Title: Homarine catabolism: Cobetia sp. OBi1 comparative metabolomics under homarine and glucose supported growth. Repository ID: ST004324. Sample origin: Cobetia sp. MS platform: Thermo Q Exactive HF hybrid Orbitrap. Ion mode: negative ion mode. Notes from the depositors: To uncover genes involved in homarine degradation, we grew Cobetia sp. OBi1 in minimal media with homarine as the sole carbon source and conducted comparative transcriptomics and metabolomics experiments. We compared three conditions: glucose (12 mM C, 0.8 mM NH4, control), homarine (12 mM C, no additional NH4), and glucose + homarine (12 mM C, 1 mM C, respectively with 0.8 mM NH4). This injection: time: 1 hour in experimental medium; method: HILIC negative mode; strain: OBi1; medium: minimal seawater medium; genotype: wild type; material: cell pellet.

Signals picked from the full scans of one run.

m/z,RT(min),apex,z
277.060,2.83,4.4e4,-
94.963,2.83,2.8e4,-
80.916,2.83,2.7e4,-
84.019,2.85,4.2e4,-
84.027,2.85,3.7e4,-
242.086,2.86,3.2e4,-
94.962,2.88,3.6e4,-
227.145,2.88,3.6e4,-
366.035,2.88,3.1e4,-
133.991,2.91,1.3e5,-
76.987,2.95,1.8e5,-
147.065,2.95,1.8e5,-
163.062,2.95,1.7e5,-
186.078,2.95,1.2e5,-
99.008,2.95,8.8e4,-
145.051,3.00,2.5e5,-
120.056,3.00,2.4e5,-
105.045,3.00,1.8e5,-
130.040,3.00,1.7e5,-
133.051,3.00,1.6e5,-
171.067,3.00,1.2e5,-
107.024,3.00,1.1e5,-
66.009,3.00,7.9e4,-
134.071,3.00,7.4e4,-
161.082,3.00,4.9e4,-
146.035,3.00,3.9e4,-
128.053,3.02,8.8e4,-
130.057,3.02,5.0e4,-
326.188,3.07,3.0e4,-
122.024,3.08,8.0e4,-
174.961,3.08,3.4e4,-
474.286,3.08,2.9e4,-
414.876,3.10,3.4e4,-
93.000,3.12,3.6e4,-
124.000,3.14,3.1e4,-
61.001,3.15,2.0e5,-
157.011,3.15,4.5e4,-
241.217,3.15,2.8e4,-
105.045,3.17,2.3e5,-
133.051,3.17,2.1e5,-
131.035,3.17,1.9e5,-
118.040,3.17,1.7e5,-
157.051,3.17,1.7e5,-
148.051,3.17,1.7e5,-
171.067,3.17,1.6e5,-
121.051,3.17,1.6e5,-
163.062,3.17,1.4e5,-
134.035,3.17,1.4e5,-
186.078,3.17,1.4e5,-
159.067,3.17,1.3e5,-
90.009,3.17,1.2e5,-
172.062,3.17,1.1e5,-
122.035,3.17,1.0e5,-
146.071,3.17,9.6e4,-
116.024,3.17,9.5e4,-
200.094,3.17,6.5e4,-
188.093,3.17,5.0e4,-
169.052,3.17,5.0e4,-
190.073,3.17,4.4e4,-
294.179,3.19,3.4e4,-
157.011,3.20,3.4e4,-
97.028,3.20,2.8e4,-
145.051,3.29,2.4e5,-
122.035,3.29,9.5e4,-
133.040,3.29,4.0e4,-
157.011,3.32,6.3e4,-
233.924,3.32,3.2e4,-
129.091,3.34,8.7e4,-
185.154,3.34,3.9e4,-
127.039,3.34,3.3e4,-
146.097,3.34,3.1e4,-
366.036,3.34,3.1e4,-
286.912,3.34,2.7e4,-
130.040,3.37,2.5e5,-
107.043,3.37,2.3e5,-
133.051,3.37,2.1e5,-
210.059,3.37,2.1e5,-
171.067,3.37,2.0e5,-
163.062,3.37,1.6e5,-
159.067,3.37,1.6e5,-
183.067,3.37,6.2e4,-
212.018,3.37,5.7e4,-
191.093,3.37,4.0e4,-
94.962,3.37,3.8e4,-
101.034,3.37,3.3e4,-
123.019,3.37,3.3e4,-
236.953,3.37,3.3e4,-
119.035,3.37,3.1e4,-
93.018,3.39,3.9e4,-
103.014,3.39,3.8e4,-
294.180,3.41,3.4e4,-
88.987,3.41,2.7e4,-
61.017,3.42,1.5e5,-
169.069,3.44,1.8e5,-
242.052,3.44,5.6e4,-
285.271,3.44,3.2e4,-
257.239,3.44,3.2e4,-
69.008,3.46,7.0e4,-
212.015,3.46,5.0e4,-
61.005,3.46,4.5e4,-
141.074,3.46,4.0e4,-
93.020,3.46,3.6e4,-
276.932,3.46,3.4e4,-
156.943,3.46,3.3e4,-
129.018,3.47,2.7e4,-
123.055,3.49,2.6e5,-
148.051,3.49,2.5e5,-
171.067,3.49,2.5e5,-
186.078,3.49,2.5e5,-
131.035,3.49,2.5e5,-
95.024,3.49,2.5e5,-
157.051,3.49,2.4e5,-
118.040,3.49,2.4e5,-
150.066,3.49,2.4e5,-
163.062,3.49,2.3e5,-
68.013,3.49,2.3e5,-
147.067,3.49,2.3e5,-
134.035,3.49,2.3e5,-
81.045,3.49,2.2e5,-
124.051,3.49,2.0e5,-
177.077,3.49,1.9e5,-
122.035,3.49,1.8e5,-
175.062,3.49,1.7e5,-
113.035,3.49,1.6e5,-
66.009,3.49,1.6e5,-
96.056,3.49,1.6e5,-
97.040,3.49,1.6e5,-
144.056,3.49,1.6e5,-
108.056,3.49,1.5e5,-
138.066,3.49,1.5e5,-
90.009,3.49,1.5e5,-
189.078,3.49,1.4e5,-
134.071,3.49,1.3e5,-
172.062,3.49,1.3e5,-
173.083,3.49,1.3e5,-
149.046,3.49,1.2e5,-
162.067,3.49,1.2e5,-
146.071,3.49,1.2e5,-
116.024,3.49,1.2e5,-
93.008,3.49,1.1e5,-
198.078,3.49,1.1e5,-
161.082,3.49,1.1e5,-
121.040,3.49,1.1e5,-
162.078,3.49,1.1e5,-
190.073,3.49,9.4e4,-
65.997,3.49,9.4e4,-
108.019,3.49,9.1e4,-
135.067,3.49,8.2e4,-
160.051,3.49,8.2e4,-
187.062,3.49,8.0e4,-
119.060,3.49,7.9e4,-
161.046,3.49,7.4e4,-
174.078,3.49,7.2e4,-
160.062,3.49,7.1e4,-
216.089,3.49,7.0e4,-
104.024,3.49,6.8e4,-
202.073,3.49,6.8e4,-
148.062,3.49,6.7e4,-
173.046,3.49,6.4e4,-
185.083,3.49,6.2e4,-
201.078,3.49,6.1e4,-
225.089,3.49,5.7e4,-
94.040,3.49,5.3e4,-
84.019,3.49,5.2e4,-
98.035,3.49,5.1e4,-
135.030,3.49,4.4e4,-
127.050,3.49,3.9e4,-
164.082,3.49,3.6e4,-
250.095,3.49,3.5e4,-
84.044,3.49,3.5e4,-
140.046,3.49,3.4e4,-
76.003,3.49,3.3e4,-
119.035,3.49,2.8e4,-
68.024,3.51,3.8e4,-
122.024,3.52,1.1e5,-
284.268,3.54,2.4e5,-
110.975,3.54,1.3e5,-
206.046,3.54,5.0e4,-
94.962,3.54,3.9e4,-
91.039,3.54,3.6e4,-
188.002,3.54,3.4e4,-
117.091,3.54,2.7e4,-
61.017,3.56,1.4e5,-
61.027,3.56,5.4e4,-
174.961,3.56,3.1e4,-
312.172,3.56,3.0e4,-
82.029,3.57,2.0e5,-
107.024,3.57,1.1e5,-
61.002,3.59,2.0e5,-
158.045,3.59,1.0e5,-
168.066,3.61,5.5e4,-
248.582,3.61,4.1e4,-
84.950,3.61,3.6e4,-
61.008,3.62,2.9e4,-
121.051,3.64,2.2e5,-
130.040,3.64,2.2e5,-
133.051,3.64,2.2e5,-
118.040,3.64,1.9e5,-
105.045,3.64,1.9e5,-
147.067,3.64,1.6e5,-
122.035,3.64,1.6e5,-
157.051,3.64,1.4e5,-
171.067,3.64,1.4e5,-
159.067,3.64,1.3e5,-
186.078,3.64,1.3e5,-
82.953,3.64,6.4e4,-
202.073,3.64,5.4e4,-
112.039,3.64,4.8e4,-
119.024,3.64,3.8e4,-
152.046,3.64,3.5e4,-
88.011,3.64,3.2e4,-
215.083,3.64,2.9e4,-
123.008,3.64,2.9e4,-
134.046,3.66,2.3e5,-
227.132,3.66,3.1e4,-
296.076,3.66,3.0e4,-
111.008,3.66,2.9e4,-
110.975,3.67,8.4e4,-
134.972,3.72,3.7e4,-
117.091,3.72,2.8e4,-
61.998,3.74,9.7e4,-
194.076,3.76,7.4e4,-
140.009,3.76,7.1e4,-
131.035,3.78,8.5e4,-
286.912,3.78,3.6e4,-
337.089,3.78,3.2e4,-
106.980,3.78,3.0e4,-
187.062,3.78,2.9e4,-
98.955,3.78,2.7e4,-
101.034,3.78,2.7e4,-
61.017,3.79,1.3e5,-
163.062,3.79,1.2e5,-
136.051,3.79,1.2e5,-
150.066,3.79,8.4e4,-
414.876,3.79,3.3e4,-
173.046,3.79,2.8e4,-
127.039,3.79,2.7e4,-
198.954,3.81,3.4e4,-
249.098,3.81,3.3e4,-
113.031,3.83,4.7e4,-
233.924,3.83,3.5e4,-
448.059,3.84,4.1e4,-
157.086,3.84,3.0e4,-
115.039,3.86,1.4e5,-
89.023,3.86,1.2e5,-
171.067,3.86,1.0e5,-
133.059,3.86,3.1e4,-
115.020,3.88,2.2e5,-
95.984,3.88,3.7e4,-
362.999,3.88,3.6e4,-
257.239,3.88,3.4e4,-
337.331,3.88,3.1e4,-
159.011,3.91,2.7e4,-
145.051,3.95,2.4e5,-
107.043,3.95,1.9e5,-
133.051,3.95,1.5e5,-
130.040,3.95,1.3e5,-
61.002,3.95,1.2e5,-
131.035,3.95,1.2e5,-
122.035,3.95,1.1e5,-
159.067,3.95,1.0e5,-
157.051,3.95,9.7e4,-
173.082,3.95,5.5e4,-
198.078,3.95,4.7e4,-
133.040,3.95,3.2e4,-
101.023,3.98,2.1e5,-
163.062,3.98,1.5e5,-
121.051,3.98,1.4e5,-
147.067,3.98,9.4e4,-
134.071,3.98,7.7e4,-
108.056,3.98,7.4e4,-
110.043,3.98,4.6e4,-
185.082,3.98,2.9e4,-
61.017,4.00,1.2e5,-
155.045,4.00,8.5e4,-
186.078,4.00,8.3e4,-
257.078,4.00,2.9e4,-
143.034,4.01,4.7e4,-
129.018,4.08,5.3e4,-
126.055,4.12,2.8e4,-
105.045,4.13,2.3e5,-
130.040,4.13,2.2e5,-
157.051,4.13,1.6e5,-
159.067,4.13,1.5e5,-
134.035,4.13,1.4e5,-
96.056,4.13,1.1e5,-
116.024,4.13,1.0e5,-
198.078,4.13,6.7e4,-
190.073,4.13,5.5e4,-
133.040,4.13,4.7e4,-
68.013,4.15,2.5e5,-
133.051,4.15,2.5e5,-
121.051,4.15,2.5e5,-
76.987,4.15,2.5e5,-
110.035,4.15,2.4e5,-
131.035,4.15,2.3e5,-
148.051,4.15,2.2e5,-
147.067,4.15,2.2e5,-
163.062,4.15,2.1e5,-
95.024,4.15,1.9e5,-
150.066,4.15,1.9e5,-
124.051,4.15,1.9e5,-
118.040,4.15,1.9e5,-
186.078,4.15,1.7e5,-
138.066,4.15,1.7e5,-
107.024,4.15,1.3e5,-
90.009,4.15,1.2e5,-
108.019,4.15,1.2e5,-
93.008,4.15,1.1e5,-
175.062,4.15,1.1e5,-
134.071,4.15,1.0e5,-
146.071,4.15,9.9e4,-
104.024,4.15,8.5e4,-
121.040,4.15,8.3e4,-
149.046,4.15,7.7e4,-
84.019,4.15,6.7e4,-
160.062,4.15,6.2e4,-
174.078,4.15,5.5e4,-
135.055,4.15,4.8e4,-
160.051,4.15,4.6e4,-
184.062,4.15,4.5e4,-
119.024,4.15,4.0e4,-
93.045,4.15,3.1e4,-
162.066,4.19,7.6e4,-
135.067,4.19,7.4e4,-
162.078,4.19,5.7e4,-
185.083,4.19,5.5e4,-
161.083,4.19,5.4e4,-
201.078,4.19,3.8e4,-
210.078,4.19,3.4e4,-
122.071,4.19,3.1e4,-
101.023,4.22,2.2e5,-
81.045,4.24,2.5e5,-
110.035,4.24,2.3e5,-
99.019,4.24,2.1e5,-
97.040,4.24,1.8e5,-
66.009,4.24,1.8e5,-
122.035,4.24,1.8e5,-
171.067,4.24,1.5e5,-
65.997,4.24,1.3e5,-
108.056,4.24,1.3e5,-
177.078,4.24,1.1e5,-
67.029,4.24,1.1e5,-
173.083,4.24,1.1e5,-
172.061,4.24,1.1e5,-
119.060,4.24,6.1e4,-
127.050,4.24,3.8e4,-
138.030,4.24,3.5e4,-
126.055,4.24,3.0e4,-
306.969,4.25,8.7e4,-
217.836,4.29,1.6e5,-
378.848,4.29,1.4e5,-
131.070,4.29,3.6e4,-
438.807,4.30,9.8e4,-
212.132,4.30,8.5e4,-
61.001,4.32,2.5e5,-
141.000,4.32,2.3e5,-
276.799,4.32,1.5e5,-
100.003,4.32,1.0e5,-
61.017,4.32,1.0e5,-
93.019,4.32,9.4e4,-
100.039,4.32,8.8e4,-
212.877,4.32,8.1e4,-
157.011,4.32,7.9e4,-
68.024,4.32,7.5e4,-
146.024,4.32,7.2e4,-
299.875,4.32,7.0e4,-
301.870,4.32,6.9e4,-
98.966,4.32,5.0e4,-
148.112,4.34,1.2e5,-
327.907,4.34,9.7e4,-
212.017,4.34,8.3e4,-
648.254,4.34,7.8e4,-
211.882,4.34,7.4e4,-
211.277,4.34,7.4e4,-
648.222,4.34,6.1e4,-
120.030,4.34,5.9e4,-
61.115,4.35,2.2e5,-
226.830,4.35,1.9e5,-
127.275,4.35,7.1e4,-
126.535,4.35,7.0e4,-
297.153,4.35,6.4e4,-
61.009,4.35,6.0e4,-
179.056,4.35,4.7e4,-
98.024,4.37,2.3e5,-
380.714,4.37,2.1e5,-
150.066,4.37,1.2e5,-
159.067,4.37,1.1e5,-
61.036,4.37,9.8e4,-
227.129,4.37,7.8e4,-
63.991,4.37,7.5e4,-
281.249,4.37,4.6e4,-
96.019,4.37,4.4e4,-
270.812,4.39,2.0e5,-
61.027,4.39,8.5e4,-
433.920,4.39,6.8e4,-
95.984,4.39,4.0e4,-
94.962,4.39,3.5e4,-
261.096,4.42,2.3e5,-
445.642,4.42,1.9e5,-
